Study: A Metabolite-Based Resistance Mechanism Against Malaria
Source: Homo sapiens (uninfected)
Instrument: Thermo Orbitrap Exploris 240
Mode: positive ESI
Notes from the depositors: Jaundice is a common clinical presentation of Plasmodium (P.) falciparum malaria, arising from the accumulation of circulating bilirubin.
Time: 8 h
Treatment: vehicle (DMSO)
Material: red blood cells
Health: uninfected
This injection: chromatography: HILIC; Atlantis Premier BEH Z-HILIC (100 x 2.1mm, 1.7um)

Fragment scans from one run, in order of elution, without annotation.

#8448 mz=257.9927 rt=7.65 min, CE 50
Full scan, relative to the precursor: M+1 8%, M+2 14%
Very strong [> 50 %]:
64.684	124.224	150.050

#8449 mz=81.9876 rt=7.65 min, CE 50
Very strong [> 50 %]:
40.961
Medium [5–20 %]:
72.044	73.426

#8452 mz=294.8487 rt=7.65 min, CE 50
Very strong [> 50 %]:
124.922
Strong [20–50 %]:
122.925	126.921
Medium [5–20 %]:
68.956	125.082	165.890	213.985

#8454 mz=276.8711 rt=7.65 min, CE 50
Very strong [> 50 %]:
63.685	199.225	228.435

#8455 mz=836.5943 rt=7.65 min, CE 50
Very strong [> 50 %]:
122.924
Strong [20–50 %]:
198.258	206.885
Medium [5–20 %]:
103.357	117.512	121.768	183.334	482.792

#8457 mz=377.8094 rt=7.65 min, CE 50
Very strong [> 50 %]:
53.224	56.417	59.770	63.148	64.484	77.792	94.896	104.901	138.259	146.391	277.413	336.644

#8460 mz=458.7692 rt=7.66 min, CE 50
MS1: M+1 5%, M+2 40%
Very strong [> 50 %]:
122.924
Medium [5–20 %]:
206.886

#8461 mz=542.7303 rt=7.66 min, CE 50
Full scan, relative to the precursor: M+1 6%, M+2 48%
Very strong [> 50 %]:
122.924
Strong [20–50 %]:
206.886
Weak [≤ 5 %]:
290.846

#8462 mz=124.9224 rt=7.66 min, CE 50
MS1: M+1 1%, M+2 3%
Very strong [> 50 %]:
40.961
Weak [≤ 5 %]:
124.923

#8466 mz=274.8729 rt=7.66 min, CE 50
Very strong [> 50 %]:
122.925
Strong [20–50 %]:
104.854	215.264	239.023

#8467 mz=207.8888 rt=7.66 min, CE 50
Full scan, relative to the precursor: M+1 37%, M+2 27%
Very strong [> 50 %]:
122.925	123.929	134.179
Strong [20–50 %]:
102.668	147.515	203.746

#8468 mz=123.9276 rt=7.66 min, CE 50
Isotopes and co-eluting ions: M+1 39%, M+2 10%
Very strong [> 50 %]:
46.510	77.903	78.793	79.886

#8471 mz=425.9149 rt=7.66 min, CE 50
Very strong [> 50 %]:
54.479	84.782	93.083	124.876	130.269	331.811

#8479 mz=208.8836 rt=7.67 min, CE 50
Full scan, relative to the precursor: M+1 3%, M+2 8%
Very strong [> 50 %]:
122.924	124.922
Medium [5–20 %]:
57.585	64.012	67.305

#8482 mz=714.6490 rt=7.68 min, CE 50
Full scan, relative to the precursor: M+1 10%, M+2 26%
Very strong [> 50 %]:
122.925	124.922
Strong [20–50 %]:
206.886	208.885
Medium [5–20 %]:
93.874	152.088	171.997	290.850	292.846

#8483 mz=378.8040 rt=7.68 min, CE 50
Very strong [> 50 %]:
60.614	78.554	109.575	124.922	144.342	353.493

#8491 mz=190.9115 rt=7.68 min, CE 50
Very strong [> 50 %]:
71.123	111.761

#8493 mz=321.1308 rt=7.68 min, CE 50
Very strong [> 50 %]:
86.843	95.263	314.491

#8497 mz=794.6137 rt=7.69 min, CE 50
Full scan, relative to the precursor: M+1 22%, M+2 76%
Very strong [> 50 %]:
122.924	206.886
Strong [20–50 %]:
290.847
Weak [≤ 5 %]:
206.861	290.884

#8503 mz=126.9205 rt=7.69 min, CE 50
Very strong [> 50 %]:
40.961
Medium [5–20 %]:
42.692

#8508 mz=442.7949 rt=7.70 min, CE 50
Very strong [> 50 %]:
122.925
Strong [20–50 %]:
123.985	163.113	382.368

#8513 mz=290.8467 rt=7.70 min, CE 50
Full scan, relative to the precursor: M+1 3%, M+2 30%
Very strong [> 50 %]:
122.924

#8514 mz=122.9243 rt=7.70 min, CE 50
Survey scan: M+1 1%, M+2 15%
Very strong [> 50 %]:
122.924
Medium [5–20 %]:
94.877

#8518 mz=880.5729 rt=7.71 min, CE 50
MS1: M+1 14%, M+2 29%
Very strong [> 50 %]:
122.924
Strong [20–50 %]:
206.886	290.847
Medium [5–20 %]:
124.922	208.884	292.844
Weak [≤ 5 %]:
536.566

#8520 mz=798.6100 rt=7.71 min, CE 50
Very strong [> 50 %]:
122.924	124.922
Strong [20–50 %]:
206.885	208.884	292.846
Medium [5–20 %]:
290.846	495.103	664.670

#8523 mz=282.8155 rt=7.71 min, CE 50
Very strong [> 50 %]:
114.893
Strong [20–50 %]:
53.208	59.400	194.003	214.511	254.641

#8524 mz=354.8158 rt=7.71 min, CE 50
Very strong [> 50 %]:
50.498	83.774	85.023	94.647	122.925	184.489

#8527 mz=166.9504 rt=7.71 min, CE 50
Very strong [> 50 %]:
79.633	82.564	95.725

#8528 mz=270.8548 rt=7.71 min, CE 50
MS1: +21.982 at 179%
Very strong [> 50 %]:
50.857	55.847	59.235	74.958	83.728	90.563

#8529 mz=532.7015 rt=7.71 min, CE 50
Very strong [> 50 %]:
112.896
Strong [20–50 %]:
373.490	463.655	506.226

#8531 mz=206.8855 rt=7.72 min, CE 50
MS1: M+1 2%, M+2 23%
Very strong [> 50 %]:
122.924

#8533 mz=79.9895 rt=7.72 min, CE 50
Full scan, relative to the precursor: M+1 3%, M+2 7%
Very strong [> 50 %]:
52.541	73.707

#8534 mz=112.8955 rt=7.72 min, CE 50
Very strong [> 50 %]:
96.081	112.896
Strong [20–50 %]:
61.996	70.065

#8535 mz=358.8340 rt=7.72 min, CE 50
Very strong [> 50 %]:
57.212	78.853	109.675	122.925

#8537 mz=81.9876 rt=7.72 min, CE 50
Very strong [> 50 %]:
40.961
Medium [5–20 %]:
40.653

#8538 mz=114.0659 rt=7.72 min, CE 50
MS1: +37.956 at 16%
Very strong [> 50 %]:
44.049	114.066

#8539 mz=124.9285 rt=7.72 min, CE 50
Very strong [> 50 %]:
40.961

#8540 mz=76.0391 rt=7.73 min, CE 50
Very strong [> 50 %]:
58.589

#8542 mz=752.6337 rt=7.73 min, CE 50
Very strong [> 50 %]:
97.586	122.925	156.741	225.295	256.419	591.618	749.790

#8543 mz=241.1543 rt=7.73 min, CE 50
Very strong [> 50 %]:
241.155
Strong [20–50 %]:
124.686

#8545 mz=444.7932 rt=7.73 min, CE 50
Very strong [> 50 %]:
265.313	312.097	324.660	351.311

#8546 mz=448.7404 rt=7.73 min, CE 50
Very strong [> 50 %]:
58.562	112.896	126.988	132.633	191.295	212.151

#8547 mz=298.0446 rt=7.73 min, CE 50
Very strong [> 50 %]:
57.971	68.442	74.402	92.431	125.838	229.321	282.279

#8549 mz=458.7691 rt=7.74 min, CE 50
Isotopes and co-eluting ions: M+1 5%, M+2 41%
Very strong [> 50 %]:
122.924
Medium [5–20 %]:
206.886

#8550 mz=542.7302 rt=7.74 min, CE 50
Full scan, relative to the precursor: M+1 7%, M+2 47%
Very strong [> 50 %]:
122.924
Strong [20–50 %]:
206.886
Weak [≤ 5 %]:
290.846

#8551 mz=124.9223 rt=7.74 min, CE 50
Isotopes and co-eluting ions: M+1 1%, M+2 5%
Very strong [> 50 %]:
40.961
Weak [≤ 5 %]:
124.923

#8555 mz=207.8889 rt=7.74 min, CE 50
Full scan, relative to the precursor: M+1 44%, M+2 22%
Very strong [> 50 %]:
122.925	123.928
Strong [20–50 %]:
96.125

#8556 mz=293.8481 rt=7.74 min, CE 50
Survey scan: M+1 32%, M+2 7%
Very strong [> 50 %]:
122.924	124.923	125.926	154.017
Strong [20–50 %]:
69.990	89.875	172.062	180.091

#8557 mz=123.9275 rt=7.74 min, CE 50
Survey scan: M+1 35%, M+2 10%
Very strong [> 50 %]:
40.961	71.876	91.029	107.098

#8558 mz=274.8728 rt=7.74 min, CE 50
Very strong [> 50 %]:
122.925
Strong [20–50 %]:
67.939	70.096	180.003

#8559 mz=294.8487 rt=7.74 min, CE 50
Very strong [> 50 %]:
124.922
Strong [20–50 %]:
122.924	126.920
Medium [5–20 %]:
75.493	228.423	263.600
Weak [≤ 5 %]:
57.504	134.355

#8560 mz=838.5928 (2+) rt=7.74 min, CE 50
Very strong [> 50 %]:
201.707	206.886	288.381	290.847	415.697	679.071

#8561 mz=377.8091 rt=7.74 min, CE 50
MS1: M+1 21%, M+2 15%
Very strong [> 50 %]:
63.834	85.254	143.245	170.887

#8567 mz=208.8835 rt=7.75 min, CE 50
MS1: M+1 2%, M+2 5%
Very strong [> 50 %]:
122.924	124.922
Medium [5–20 %]:
95.408	193.035
Weak [≤ 5 %]:
51.787

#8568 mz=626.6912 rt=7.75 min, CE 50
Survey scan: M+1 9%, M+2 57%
Very strong [> 50 %]:
122.924
Strong [20–50 %]:
206.886
Medium [5–20 %]:
290.847

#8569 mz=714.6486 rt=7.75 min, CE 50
Very strong [> 50 %]:
122.924	124.923	206.886
Strong [20–50 %]:
208.884
Medium [5–20 %]:
199.231	561.318

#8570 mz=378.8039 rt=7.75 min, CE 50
Very strong [> 50 %]:
50.512	54.570	56.309	58.977	68.965	91.710	220.603	345.995

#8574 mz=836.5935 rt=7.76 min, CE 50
Very strong [> 50 %]:
122.925
Strong [20–50 %]:
317.914	501.931	734.909	786.160

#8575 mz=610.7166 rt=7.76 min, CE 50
Very strong [> 50 %]:
65.691	69.248	69.533	111.333	122.924	168.768	181.688	294.317	335.009

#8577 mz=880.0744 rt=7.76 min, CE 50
Very strong [> 50 %]:
122.924
Strong [20–50 %]:
206.886	290.850
Medium [5–20 %]:
124.923	126.088	208.884	292.845	500.072	595.189

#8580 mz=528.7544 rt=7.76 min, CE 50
Very strong [> 50 %]:
77.765	78.451	85.297	106.260	146.908	201.534

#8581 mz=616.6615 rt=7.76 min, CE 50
Very strong [> 50 %]:
228.419	260.994	357.599	507.180	558.155

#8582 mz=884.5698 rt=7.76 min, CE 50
Very strong [> 50 %]:
122.925	204.137
